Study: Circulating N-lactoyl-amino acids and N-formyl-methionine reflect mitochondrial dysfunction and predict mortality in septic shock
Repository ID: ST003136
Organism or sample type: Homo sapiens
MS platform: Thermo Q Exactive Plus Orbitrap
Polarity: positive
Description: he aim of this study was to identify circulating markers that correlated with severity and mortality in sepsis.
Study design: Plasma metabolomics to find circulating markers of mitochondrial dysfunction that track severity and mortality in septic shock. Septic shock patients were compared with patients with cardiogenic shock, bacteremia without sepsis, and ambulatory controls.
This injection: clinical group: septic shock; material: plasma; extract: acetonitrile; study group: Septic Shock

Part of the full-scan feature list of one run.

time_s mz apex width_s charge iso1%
312 126.012 2.3e5 5 - -
312 111.055 2.2e5 18 - -
312 205.097 2.0e5 14 - -
312 133.059 1.7e5 7 - -
312 188.071 1.6e5 10 - -
312 291.119 1.5e5 8 - -
312 102.055 1.3e5 35 - -
312 209.092 1.2e5 9 - -
312 270.156 1.2e5 8 - -
312 188.092 1.2e5 14 - -
312 390.105 1.1e5 15 - -
312 191.139 9.4e4 14 - -
312 97.040 8.2e4 36 - -
312 193.099 8.0e4 8 - -
312 334.093 7.9e4 7 - -
312 348.135 7.6e4 13 - -
312 133.105 7.5e4 13 - -
312 104.060 7.0e4 6 - -
312 150.066 6.8e4 7 - -
312 100.039 6.5e4 11 - -
312 133.097 5.9e4 12 - -
312 159.113 5.5e4 13 - -
313 132.066 9.5e5 6 - -
313 277.089 9.1e5 6 - -
313 80.050 6.3e5 30 - -
313 403.057 5.7e5 8 - -
313 194.118 5.1e5 36 1 16
313 80.948 4.5e5 12 - -
313 403.142 4.4e5 16 - -
313 574.084 3.7e5 7 - -
313 664.330 3.4e5 6 - -
313 404.049 3.3e5 8 - -
313 281.164 2.3e5 5 - -
313 254.089 2.2e5 6 - -
313 104.074 2.1e5 5 - -
313 358.064 1.6e5 8 - -
313 421.152 1.4e5 5 - -
313 104.075 1.3e5 8 - -
313 469.132 1.2e5 6 - -
313 224.043 9.6e4 13 - -
313 246.170 9.3e4 5 - -
313 541.083 9.3e4 10 - -
313 209.040 6.9e4 12 - -
313 199.181 5.0e4 14 - -
314 259.005 1.1e6 5 - -
314 179.049 8.7e5 5 - -
314 164.092 3.6e5 7 - -
314 117.068 3.6e5 9 - -
314 285.116 2.6e5 5 - -
314 283.140 1.7e5 5 - -
314 276.070 1.3e5 5 - -
314 203.027 1.2e5 8 - -
314 313.100 1.1e5 8 - -
314 224.095 1.1e5 20 - -
314 254.100 9.6e4 5 - -
314 330.098 9.6e4 16 - -
314 124.039 6.2e4 13 - -
314 187.108 5.2e4 14 - -
315 146.092 6.8e5 7 - -
315 372.136 6.7e5 4 - -
315 366.116 5.2e5 4 - -
315 190.107 2.8e5 8 - -
315 313.046 1.9e5 8 - -
315 289.071 1.1e5 17 - -
315 210.073 9.5e4 16 - -
315 208.089 9.4e4 7 - -
316 350.154 8.2e5 5 1 14
316 280.091 7.6e5 5 - -
316 344.134 7.4e5 5 1 14
316 413.141 7.1e5 5 - -
316 212.999 6.4e5 6 - -
316 233.063 3.4e5 7 - -
316 381.028 3.4e5 6 - -
316 245.150 3.1e5 19 - -
316 81.045 3.1e5 6 - -
316 156.077 2.9e5 16 - -
316 258.109 2.7e5 5 - -
316 265.105 2.7e5 6 - -
316 240.061 2.5e5 5 - -
316 162.112 2.5e5 12 - -
316 353.084 2.3e5 5 - -
316 202.082 2.2e5 5 - -
316 191.103 2.1e5 6 - -
316 271.092 1.9e5 5 - -
316 202.069 1.9e5 6 - -
316 307.026 1.8e5 8 - -
316 208.100 1.6e5 5 - -
316 396.040 1.5e5 8 - -
316 249.085 1.2e5 15 - -
316 227.139 1.1e5 6 - -
316 424.036 1.0e5 6 - -
316 172.072 9.7e4 48 - -
316 324.115 9.7e4 6 - -
316 139.050 8.7e4 14 - -
316 112.051 8.5e4 12 - -
316 398.051 8.4e4 5 - -
316 254.026 7.2e4 5 - -
316 119.086 6.6e4 17 - -
316 349.073 6.5e4 6 - -
316 355.093 6.4e4 5 - -
